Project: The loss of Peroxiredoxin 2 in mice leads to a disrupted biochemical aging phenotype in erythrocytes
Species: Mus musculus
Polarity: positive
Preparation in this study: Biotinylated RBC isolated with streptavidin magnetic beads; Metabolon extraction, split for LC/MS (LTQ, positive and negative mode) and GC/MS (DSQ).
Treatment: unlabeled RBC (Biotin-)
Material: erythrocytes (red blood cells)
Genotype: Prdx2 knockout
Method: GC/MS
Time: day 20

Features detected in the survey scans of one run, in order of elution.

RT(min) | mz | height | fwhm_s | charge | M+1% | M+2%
16.94 | 339.2 | 7.6e4 | 4 | - | - | -
16.94 | 489.1 | 7.3e4 | 3 | - | - | -
16.94 | 72.4 | 2.9e5 | 3 | - | - | -
16.94 | 428.4 | 9.0e4 | 1 | - | - | -
16.94 | 66.2 | 6.4e4 | 2 | - | - | -
16.95 | 197.0 | 1.1e5 | 2 | - | - | -
16.95 | 268.1 | 7.2e4 | 5 | - | - | -
16.95 | 266.0 | 9.5e4 | 3 | - | - | -
16.95 | 95.2 | 6.6e4 | 5 | - | - | -
16.96 | 326.1 | 1.2e5 | 3 | - | - | -
16.96 | 204.6 | 1.1e5 | 8 | - | - | -
16.96 | 357.2 | 8.5e4 | 3 | 1 | 31 | -
16.97 | 205.5 | 2.7e5 | 8 | - | - | -
16.97 | 194.2 | 1.0e5 | 2 | - | - | -
16.97 | 250.9 | 7.3e4 | 2 | - | - | -
16.97 | 416.1 | 8.8e4 | 1 | 1 | 32 | 16
16.97 | 97.0 | 7.5e4 | 3 | - | - | -
16.98 | 266.3 | 8.3e4 | 4 | - | - | -
16.98 | 219.2 | 6.8e4 | 5 | - | - | -
16.98 | 78.2 | 6.7e4 | 1 | - | - | -
16.98 | 163.0 | 9.5e4 | 1 | - | - | -
16.98 | 134.1 | 9.5e4 | 4 | - | - | -
16.98 | 399.1 | 8.5e4 | 3 | 1 | 38 | -
16.99 | 131.2 | 8.1e4 | 2 | - | - | -
17.00 | 163.2 | 9.8e4 | 4 | - | - | -
17.00 | 489.3 | 7.2e4 | 1 | - | - | -
17.00 | 189.2 | 6.3e4 | 4 | - | - | -
17.00 | 135.0 | 1.3e5 | 4 | - | - | -
17.00 | 324.5 | 9.1e4 | 2 | - | - | -
17.00 | 190.3 | 8.1e4 | 2 | - | - | -
17.01 | 253.2 | 7.9e4 | 3 | - | - | -
17.01 | 178.8 | 7.3e4 | 3 | - | - | -
17.01 | 194.8 | 7.2e4 | 2 | - | - | -
17.01 | 328.1 | 8.3e4 | 3 | - | - | -
17.01 | 239.0 | 6.4e4 | 1 | - | - | -
17.01 | 204.1 | 6.4e4 | 2 | - | - | -
17.02 | 414.8 | 1.0e5 | 4 | - | - | -
17.02 | 115.0 | 7.6e4 | 2 | - | - | -
17.02 | 54.9 | 7.0e4 | 6 | - | - | -
17.02 | 103.1 | 7.6e4 | 1 | - | - | -
17.02 | 191.9 | 1.0e5 | 2 | - | - | -
17.02 | 145.7 | 6.9e4 | 2 | - | - | -
17.03 | 248.8 | 7.2e4 | 3 | - | - | -
17.03 | 329.0 | 6.4e4 | 4 | - | - | -
17.04 | 96.1 | 2.7e5 | 5 | - | - | -
17.04 | 428.7 | 8.7e4 | 2 | - | - | -
17.05 | 145.1 | 6.5e4 | 2 | - | - | -
17.05 | 219.1 | 7.2e4 | 4 | - | - | -
17.06 | 431.2 | 1.3e5 | 2 | - | - | -
17.07 | 95.7 | 1.2e5 | 1 | - | - | -
17.07 | 96.6 | 9.3e4 | 1 | - | - | -
17.07 | 356.2 | 8.6e4 | 5 | 1 | 34 | -
17.07 | 401.1 | 8.3e4 | 6 | - | - | -
17.07 | 399.2 | 7.0e4 | 2 | - | - | -
17.08 | 428.9 | 1.5e5 | 2 | - | - | -
17.09 | 131.6 | 7.4e4 | 1 | - | - | -
17.09 | 329.0 | 6.8e4 | 3 | - | - | -
17.09 | 89.0 | 6.7e4 | 3 | - | - | -
17.09 | 283.3 | 1.5e5 | 1 | - | - | -
17.09 | 279.2 | 9.9e4 | 3 | - | - | -
17.09 | 130.9 | 9.7e4 | 1 | - | - | -
17.10 | 132.2 | 9.1e4 | 1 | - | - | -
17.10 | 163.0 | 8.2e4 | 5 | - | - | -
17.10 | 104.3 | 6.3e4 | 2 | - | - | -
17.11 | 248.7 | 1.1e5 | 1 | - | - | -
17.12 | 197.1 | 1.2e5 | 4 | - | - | -
17.12 | 220.2 | 7.3e4 | 5 | - | - | -
17.12 | 268.1 | 7.1e4 | 3 | - | - | -
17.12 | 131.2 | 6.7e4 | 2 | - | - | -
17.12 | 161.0 | 6.5e4 | 2 | - | - | -
17.12 | 416.1 | 6.4e4 | 3 | - | - | -
17.12 | 343.1 | 1.9e5 | 8 | - | - | -
17.12 | 204.2 | 1.0e5 | 3 | - | - | -
17.12 | 344.1 | 7.4e4 | 4 | - | - | -
17.12 | 223.2 | 6.6e4 | 2 | - | - | -
17.13 | 194.1 | 1.0e5 | 2 | - | - | -
17.13 | 149.1 | 9.1e4 | 2 | - | - | -
17.13 | 145.2 | 7.5e4 | 4 | - | - | -
17.13 | 294.8 | 7.5e4 | 3 | - | - | -
17.13 | 78.2 | 6.2e4 | 2 | - | - | -
17.13 | 280.2 | 1.9e5 | 4 | - | - | -
17.13 | 103.0 | 7.7e4 | 2 | - | - | -
17.13 | 503.4 | 7.5e4 | 2 | 1 | 39 | -
17.13 | 77.2 | 6.7e4 | 3 | - | - | -
17.14 | 95.3 | 8.6e4 | 1 | - | - | -
17.14 | 314.3 | 6.4e4 | 2 | - | - | -
17.14 | 190.3 | 9.6e4 | 3 | - | - | -
17.15 | 356.3 | 6.9e4 | 1 | - | - | -
17.15 | 146.5 | 1.4e5 | 3 | - | - | -
17.15 | 249.1 | 1.0e5 | 2 | - | - | -
17.15 | 132.3 | 9.4e4 | 1 | - | - | -
17.15 | 399.1 | 6.8e4 | 7 | - | - | -
17.15 | 295.2 | 1.2e5 | 1 | - | - | -
17.16 | 339.9 | 8.5e4 | 8 | - | - | -
17.16 | 328.1 | 8.1e4 | 4 | - | - | -
17.16 | 178.1 | 7.5e4 | 2 | - | - | -
17.16 | 269.1 | 6.4e4 | 2 | - | - | -
17.16 | 194.2 | 1.0e5 | 1 | - | - | -
17.17 | 311.0 | 7.5e4 | 2 | - | - | -
17.17 | 329.1 | 7.4e4 | 3 | - | - | -
17.17 | 313.1 | 6.3e4 | 2 | - | - | -
17.17 | 148.1 | 1.3e5 | 1 | - | - | -
17.17 | 56.2 | 7.1e4 | 1 | - | - | -
17.18 | 118.1 | 6.8e4 | 2 | - | - | -
17.18 | 116.9 | 6.2e4 | 3 | - | - | -
17.18 | 204.4 | 1.1e5 | 7 | - | - | -
17.19 | 146.1 | 1.3e5 | 3 | - | - | -
17.19 | 430.2 | 1.1e5 | 12 | - | - | -
17.19 | 115.1 | 7.1e4 | 9 | - | - | -
17.19 | 135.1 | 1.4e5 | 7 | - | - | -
17.20 | 205.2 | 2.0e5 | 6 | - | - | -
17.20 | 280.5 | 1.6e5 | 3 | - | - | -
17.20 | 149.1 | 1.2e5 | 4 | - | - | -
17.20 | 400.0 | 8.1e4 | 4 | - | - | -
17.21 | 72.0 | 1.2e5 | 6 | - | - | -
17.21 | 131.1 | 7.8e4 | 1 | - | - | -
17.21 | 117.2 | 6.5e4 | 3 | - | - | -
17.21 | 417.1 | 6.3e4 | 3 | - | - | -
17.22 | 192.1 | 1.7e5 | 3 | - | - | -
17.22 | 295.1 | 8.6e4 | 3 | - | - | -
17.22 | 146.7 | 2.9e5 | 1 | - | - | -
17.22 | 59.1 | 1.1e5 | 3 | - | - | -
17.22 | 95.4 | 7.8e4 | 4 | - | - | -
17.23 | 205.8 | 1.9e5 | 2 | - | - | -
17.23 | 356.1 | 9.5e4 | 3 | - | - | -
17.23 | 132.4 | 6.7e4 | 2 | - | - | -
17.24 | 190.4 | 1.2e5 | 1 | - | - | -
17.24 | 179.1 | 8.2e4 | 3 | - | - | -
17.24 | 71.1 | 7.3e4 | 1 | - | - | -
17.24 | 339.4 | 6.6e4 | 3 | - | - | -
17.24 | 489.4 | 6.5e4 | 1 | - | - | -
17.25 | 177.0 | 1.5e5 | 5 | - | - | -
17.26 | 431.1 | 7.5e4 | 2 | - | - | -
17.26 | 161.0 | 6.4e4 | 2 | - | - | -
17.26 | 95.4 | 8.3e4 | 3 | - | - | -
17.26 | 284.1 | 6.6e4 | 5 | - | - | -
17.27 | 279.5 | 1.1e5 | 2 | - | - | -
17.27 | 102.8 | 8.1e4 | 3 | - | - | -
17.27 | 329.1 | 6.4e4 | 1 | - | - | -
17.27 | 103.1 | 8.4e4 | 1 | - | - | -
17.27 | 96.0 | 2.6e5 | 8 | - | - | -
17.27 | 210.2 | 1.3e5 | 3 | - | - | -
17.27 | 328.0 | 8.9e4 | 4 | - | - | -
17.28 | 117.0 | 8.1e4 | 3 | - | - | -
17.28 | 129.1 | 7.9e4 | 1 | - | - | -
17.28 | 357.1 | 6.3e4 | 5 | 1 | 26 | -
17.28 | 221.2 | 2.6e5 | 6 | - | - | -
17.28 | 96.8 | 8.0e4 | 6 | - | - | -
17.28 | 145.1 | 7.8e4 | 5 | - | - | -
17.29 | 279.1 | 8.7e4 | 2 | - | - | -
17.29 | 189.0 | 6.7e4 | 4 | - | - | -
17.29 | 205.5 | 1.7e5 | 3 | - | - | -
17.29 | 146.1 | 1.1e5 | 1 | - | - | -
17.29 | 324.6 | 9.9e4 | 3 | - | - | -
17.29 | 118.6 | 6.3e4 | 2 | - | - | -
17.30 | 278.2 | 7.9e4 | 2 | - | - | -
17.30 | 338.1 | 7.3e4 | 2 | - | - | -
17.30 | 248.9 | 1.5e5 | 2 | - | - | -
17.30 | 326.1 | 1.2e5 | 2 | - | - | -
17.30 | 416.2 | 9.3e4 | 1 | - | - | -
17.31 | 55.1 | 9.2e4 | 2 | - | - | -
17.31 | 145.2 | 7.6e4 | 4 | - | - | -
17.31 | 239.1 | 7.5e4 | 2 | - | - | -
17.31 | 222.1 | 8.4e4 | 3 | - | - | -
17.31 | 328.8 | 7.4e4 | 3 | - | - | -
17.32 | 163.1 | 9.1e4 | 2 | - | - | -
17.32 | 220.7 | 8.1e4 | 2 | - | - | -
17.32 | 339.1 | 7.4e4 | 3 | - | - | -
17.32 | 399.1 | 7.3e4 | 3 | - | - | -
17.32 | 135.2 | 1.2e5 | 1 | - | - | -
17.32 | 280.1 | 1.2e5 | 3 | - | - | -
17.32 | 328.0 | 9.2e4 | 1 | - | - | -
17.32 | 431.2 | 8.1e4 | 9 | - | - | -
17.32 | 223.0 | 7.0e4 | 6 | - | - | -
17.32 | 95.3 | 6.8e4 | 2 | - | - | -
17.32 | 427.6 | 6.8e4 | 2 | - | - | -
17.33 | 132.5 | 1.3e5 | 1 | - | - | -
17.33 | 203.1 | 9.2e4 | 2 | - | - | -
17.33 | 195.1 | 8.1e4 | 3 | - | - | -
17.34 | 190.6 | 1.2e5 | 2 | - | - | -
17.34 | 197.3 | 1.0e5 | 2 | - | - | -
17.35 | 177.0 | 1.3e5 | 2 | - | - | -
17.35 | 268.1 | 8.2e4 | 2 | - | - | -
17.35 | 253.1 | 1.0e5 | 4 | - | - | -
17.35 | 134.1 | 6.6e4 | 3 | - | - | -
17.36 | 266.2 | 1.3e5 | 2 | - | - | -
17.36 | 119.0 | 1.1e5 | 5 | - | - | -
17.36 | 385.1 | 6.6e4 | 1 | - | - | -
17.36 | 430.1 | 1.1e5 | 5 | - | - | -
17.36 | 96.2 | 2.2e5 | 5 | - | - | -
17.36 | 103.0 | 7.9e4 | 4 | - | - | -
17.36 | 121.1 | 6.7e4 | 4 | - | - | -
17.38 | 204.1 | 7.3e4 | 4 | - | - | -
17.38 | 205.2 | 1.9e5 | 6 | - | - | -
17.38 | 280.3 | 1.5e5 | 3 | - | - | -
17.38 | 356.2 | 1.1e5 | 4 | - | - | -
17.38 | 197.1 | 9.9e4 | 6 | - | - | -
17.38 | 220.2 | 6.8e4 | 3 | - | - | -
17.39 | 133.1 | 2.6e5 | 22 | - | - | -
17.39 | 190.8 | 3.0e5 | 3 | - | - | -
